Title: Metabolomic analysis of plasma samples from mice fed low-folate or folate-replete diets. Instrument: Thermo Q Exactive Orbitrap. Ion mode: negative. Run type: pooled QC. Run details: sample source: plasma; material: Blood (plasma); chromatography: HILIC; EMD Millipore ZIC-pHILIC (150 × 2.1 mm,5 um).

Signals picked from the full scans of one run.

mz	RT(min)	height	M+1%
334.897	9.70	1.9e4	-
154.960	9.70	1.9e4	-
194.869	9.72	5.0e4	-
234.929	9.72	2.8e4	-
239.066	9.72	2.2e4	-
93.001	9.72	2.1e4	-
360.878	9.72	1.6e4	-
231.982	9.74	5.1e4	-
272.087	9.74	4.5e4	-
265.083	9.74	3.5e4	-
185.046	9.74	2.8e4	-
199.955	9.74	2.7e4	-
284.099	9.76	7.6e4	-
144.028	9.76	6.9e4	-
251.032	9.76	5.6e4	-
897.411	9.76	3.6e4	54
182.013	9.76	2.8e4	-
166.958	9.76	2.5e4	-
315.124	9.76	2.3e4	-
242.962	9.76	2.3e4	-
297.244	9.76	2.2e4	-
414.847	9.76	2.2e4	-
282.008	9.78	9.2e4	-
166.018	9.78	8.3e4	-
74.025	9.78	8.3e4	-
337.968	9.78	7.2e4	-
175.062	9.78	6.9e4	-
359.986	9.78	3.7e4	-
201.050	9.78	2.8e4	-
271.975	9.78	2.3e4	-
247.991	9.78	2.1e4	-
265.958	9.78	1.7e4	-
99.020	9.78	1.7e4	-
251.166	9.78	1.6e4	-
77.029	9.78	1.5e4	-
235.067	9.80	9.6e4	-
340.068	9.80	4.7e4	-
235.954	9.80	4.5e4	-
391.909	9.80	3.1e4	-
78.967	9.80	2.7e4	-
